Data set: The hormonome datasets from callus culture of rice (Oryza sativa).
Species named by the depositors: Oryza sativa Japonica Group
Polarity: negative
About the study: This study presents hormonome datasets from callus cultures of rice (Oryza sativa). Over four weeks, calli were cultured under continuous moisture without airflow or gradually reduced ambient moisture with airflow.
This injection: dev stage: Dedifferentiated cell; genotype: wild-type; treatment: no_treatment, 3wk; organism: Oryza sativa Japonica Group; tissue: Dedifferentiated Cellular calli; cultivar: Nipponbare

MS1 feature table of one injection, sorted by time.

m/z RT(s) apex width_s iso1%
269.159 779 3.3e3 7 -
263.150 779 2.1e5 4 -
269.140 781 5.6e5 5 -
269.049 782 2.6e3 6 -
263.069 783 2.8e3 9 -
263.056 784 2.4e3 4 -
262.976 784 1.0e3 2 -
269.166 784 7.1e5 4 -
263.086 784 2.5e3 5 -
263.177 784 1.6e3 6 -
269.176 787 5.9e4 8 -
263.129 787 1.1e5 5 -
263.150 789 5.3e4 5 -
269.151 789 3.2e3 4 -
263.025 791 3.0e3 5 -
269.140 792 4.5e5 6 -
262.976 793 1.3e3 4 -
268.999 797 4.7e4 6 -
269.249 799 1.4e3 5 -
263.177 800 2.2e3 5 -
262.976 801 9.0e2 3 -
269.123 801 1.0e5 7 -
269.159 803 4.3e3 8 -
263.177 804 1.1e3 2 -
269.103 806 1.1e5 7 -
263.076 806 4.0e4 6 -
263.085 807 8.0e3 5 -
263.056 811 4.1e3 11 -
268.999 812 1.9e4 6 -
269.096 812 2.4e3 4 -
263.112 812 1.1e4 8 -
263.041 813 1.7e3 4 -
269.249 814 1.3e3 3 -
269.081 814 2.5e3 8 -
263.105 816 4.1e3 12 -
269.167 816 1.6e3 3 -
269.176 819 4.5e4 5 -
263.177 819 8.2e3 4 -
263.069 820 6.4e3 6 -
263.129 821 1.3e4 11 -
262.988 823 1.0e4 5 -
263.041 824 1.8e3 3 -
269.103 826 2.3e6 5 -
263.096 826 5.4e5 5 -
263.140 827 9.4e3 5 -
269.082 831 1.1e4 5 -
269.067 832 2.1e3 5 -
269.249 833 1.1e3 3 -
263.104 833 6.0e3 5 -
263.041 834 1.6e3 7 -
269.123 836 1.9e4 5 -
269.158 837 5.2e3 4 -
263.096 838 3.5e5 4 -
269.115 839 5.7e3 6 -
269.059 839 1.9e3 4 -
269.006 840 1.2e3 3 -
268.999 845 7.1e3 5 -
263.150 845 1.6e5 11 -
269.117 848 4.8e3 4 -
263.087 848 8.8e3 4 -
263.177 849 2.5e3 7 -
269.151 849 2.5e3 2 -
269.151 852 3.4e3 2 -
263.041 853 1.5e3 10 -
263.069 854 1.3e3 7 -
269.103 855 2.4e6 5 -
269.176 856 3.1e5 6 -
263.150 860 2.4e4 7 -
263.177 862 1.7e3 11 -
269.006 862 1.1e3 3 -
269.151 863 1.7e3 2 -
263.112 865 5.3e3 10 -
263.006 866 2.3e4 5 -
263.140 867 3.6e3 10 -
269.249 868 1.7e3 3 -
262.995 868 8.2e2 2 -
268.999 868 2.0e3 9 -
214.036 872 1.2e3 2 -
209.072 872 9.7e2 2 -
209.101 872 2.9e3 4 -
214.088 873 2.6e3 4 -
214.117 877 9.2e5 5 -
208.985 877 1.5e3 17 -
209.093 879 1.6e4 7 -
209.009 879 4.0e3 149 -
214.133 879 1.5e4 3 -
208.940 880 9.3e2 3 -
214.145 881 4.3e6 6 -
214.109 887 4.2e4 6 -
214.036 889 1.2e3 3 -
214.073 890 1.3e3 5 -
209.155 893 1.9e3 20 -
214.003 893 1.9e3 22 -
214.036 894 1.2e3 4 -
209.101 895 1.2e4 6 -
214.072 898 2.4e3 8 -
214.081 899 1.4e3 5 -
214.063 902 2.8e3 9 -
209.057 902 1.6e3 16 -
209.082 905 3.2e4 10 -
